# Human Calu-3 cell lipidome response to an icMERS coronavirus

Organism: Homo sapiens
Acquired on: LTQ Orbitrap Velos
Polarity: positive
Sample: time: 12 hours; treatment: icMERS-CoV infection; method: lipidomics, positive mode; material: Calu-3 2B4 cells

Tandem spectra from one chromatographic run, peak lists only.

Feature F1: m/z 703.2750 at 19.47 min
(148.9354,4) | (199.0092,7) | (235.0458,26) | (383.1356,21) | (401.1583,4) | (433.2224,4) | (469.2339,19) | (531.1818,6) | (617.2738,100) | (685.3501,4)

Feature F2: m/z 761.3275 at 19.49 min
(184.0503,100) | (281.0280,27) | (282.1028,21) | (283.0773,21) | (431.2275,15) | (503.2322,15) | (504.2783,23) | (505.2256,29) | (506.2556,28) | (743.6241,34)

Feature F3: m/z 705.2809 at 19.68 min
(235.1094,21) | (236.0160,17) | (383.1985,11) | (384.1729,14) | (470.2315,12) | (471.2997,12) | (618.2799,37) | (619.2543,100) | (620.3591,9) | (687.6526,22)

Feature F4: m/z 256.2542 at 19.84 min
(137.0267,2) | (139.0435,2) | (150.1334,2) | (186.1278,3) | (200.1295,2) | (219.1483,7) | (220.2256,7) | (221.1645,52) | (238.2446,13) | (239.1973,100)

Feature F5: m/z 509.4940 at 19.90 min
(219.2359,1) | (220.1736,1) | (238.1931,2) | (254.2346,50) | (255.2353,100) | (256.2390,59) | (422.3264,1) | (451.1058,1) | (491.4274,4) | (492.5678,1)

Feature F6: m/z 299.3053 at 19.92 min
(124.0685,8) | (138.0959,7) | (198.9010,8) | (207.2097,14) | (237.2210,8) | (239.2809,17) | (257.1240,8) | (262.9809,20) | (263.9200,15) | (281.2455,100)

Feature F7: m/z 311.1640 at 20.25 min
(134.9552,100) | (161.0150,27) | (176.9934,3) | (203.1278,2) | (255.1536,2) | (293.2215,6) | (294.3271,1) | (311.1683,87)

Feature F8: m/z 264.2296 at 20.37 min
(123.1148,12) | (149.1469,13) | (166.2036,13) | (172.1906,18) | (180.1860,25) | (194.1943,37) | (204.1642,15) | (245.1506,51) | (246.1920,100) | (247.2041,29)

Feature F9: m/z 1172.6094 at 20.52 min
(419.2434,12) | (493.3928,27) | (703.5960,18) | (777.4999,94) | (987.6012,42) | (1061.6702,100) | (1087.2614,12) | (1112.5189,9) | (1154.6825,12) | (1163.5791,12)

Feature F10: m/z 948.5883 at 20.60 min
(313.2043,15) | (473.2983,14) | (513.3839,21) | (514.3878,18) | (673.4318,11) | (674.4294,14) | (713.4850,12) | (714.4802,21) | (913.6310,29) | (914.5975,100)

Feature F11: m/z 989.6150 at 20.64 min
(313.3251,70) | (473.3816,40) | (513.4641,26) | (601.4387,31) | (673.6416,32) | (704.4815,32) | (713.6406,27) | (913.6224,100) | (931.6977,36) | (972.1669,37)

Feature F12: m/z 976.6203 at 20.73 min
(273.1188,26) | (313.2146,59) | (401.2473,29) | (473.3148,39) | (513.3846,77) | (601.3990,26) | (673.4659,42) | (713.5009,62) | (801.5163,17) | (913.6014,100)

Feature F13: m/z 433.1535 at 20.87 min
(215.0816,6) | (223.0293,5) | (244.9426,7) | (271.1720,10) | (279.0489,20) | (320.9777,24) | (335.1628,64) | (377.0538,100) | (378.0968,3) | (424.8404,4)

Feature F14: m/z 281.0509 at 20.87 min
(245.2268,1) | (246.2302,1) | (263.2375,1) | (264.2398,1) | (265.0204,3) | (281.0514,100)

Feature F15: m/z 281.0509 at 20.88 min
(109.1430,6) | (151.1526,5) | (165.1456,8) | (171.1335,5) | (221.1347,4) | (239.1675,4) | (245.2281,31) | (246.2054,30) | (263.2014,100) | (264.2531,74)

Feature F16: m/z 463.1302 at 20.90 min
(99.0262,8) | (99.9096,5) | (128.9540,7) | (147.1175,11) | (171.8184,5) | (274.9906,100) | (333.1780,7) | (348.8481,7) | (429.6559,5) | (440.2742,6)

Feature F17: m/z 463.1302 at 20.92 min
(275.0773,18) | (333.2030,19) | (403.4333,23) | (404.8362,8) | (407.2592,15) | (418.4429,33) | (427.3765,30) | (428.3084,11) | (445.4655,100) | (446.2485,71)

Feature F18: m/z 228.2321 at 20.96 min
(88.0520,4) | (97.1353,3) | (99.0994,2) | (102.1120,2) | (109.1343,5) | (128.1649,3) | (175.1721,35) | (193.1334,100) | (210.1976,24) | (211.1820,97)

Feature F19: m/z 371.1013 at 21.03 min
(116.9680,18) | (149.0449,8) | (195.0361,64) | (266.9991,55) | (268.9498,4) | (268.9782,4) | (281.0511,12) | (285.0098,100) | (299.0623,8) | (355.0701,41)

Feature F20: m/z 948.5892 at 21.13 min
(273.1234,11) | (313.2610,16) | (473.2918,24) | (513.3878,28) | (601.3918,9) | (673.4486,26) | (713.5399,25) | (801.4478,8) | (913.5695,100) | (931.5790,12)

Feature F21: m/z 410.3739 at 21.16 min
(148.1133,3) | (217.0744,10) | (281.0414,3) | (350.3600,100) | (352.3867,64) | (365.4016,3) | (369.2061,22) | (375.3692,4) | (392.4034,27) | (393.3750,16)

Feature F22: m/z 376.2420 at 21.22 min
(107.0257,2) | (109.0227,38) | (121.0647,40) | (153.0492,37) | (165.0911,52) | (207.9865,6) | (233.1916,3) | (246.0971,4) | (247.0908,100) | (277.2159,3)

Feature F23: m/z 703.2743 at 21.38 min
(148.9397,4) | (199.0060,10) | (235.0465,16) | (383.1128,18) | (401.0784,4) | (433.2037,5) | (451.1973,4) | (469.2139,15) | (531.1498,7) | (617.2505,100)

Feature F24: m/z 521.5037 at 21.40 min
(184.0636,3) | (198.0771,3) | (242.2353,12) | (243.2233,6) | (245.2003,4) | (263.3221,12) | (280.2495,100) | (325.3765,7) | (503.5132,6) | (504.4998,12)

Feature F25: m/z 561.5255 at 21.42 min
(245.1830,5) | (246.1873,8) | (263.2186,8) | (264.1663,12) | (265.1798,6) | (280.2092,55) | (281.1963,100) | (282.2098,55) | (543.4941,4) | (544.5258,4)

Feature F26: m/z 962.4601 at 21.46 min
(227.0198,20) | (327.2456,15) | (419.2739,14) | (511.3250,14) | (741.5500,24) | (759.5689,35) | (795.4271,86) | (927.5002,36) | (945.4667,100) | (962.4670,28)

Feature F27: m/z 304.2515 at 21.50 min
(135.9909,6) | (163.1505,3) | (177.1064,2) | (189.1077,5) | (191.1216,3) | (203.0983,6) | (259.3189,3) | (269.2159,19) | (286.2740,12) | (287.2380,100)

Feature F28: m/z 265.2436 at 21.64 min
(109.0294,5) | (123.0187,5) | (150.1150,5) | (151.0770,6) | (164.0749,5) | (165.0819,6) | (166.1721,5) | (245.1923,10) | (246.2137,6) | (247.1957,100)

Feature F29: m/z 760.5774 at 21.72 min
(184.0231,20) | (281.1218,10) | (282.0503,6) | (283.1081,9) | (429.1118,5) | (431.2265,6) | (503.2328,7) | (504.2682,7) | (505.1750,13) | (743.5995,100)

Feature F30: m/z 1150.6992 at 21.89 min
(313.2740,7) | (513.4073,8) | (514.4152,10) | (675.5135,8) | (714.6286,11) | (715.5583,13) | (875.6913,12) | (914.6919,8) | (915.7083,17) | (1115.6948,100)
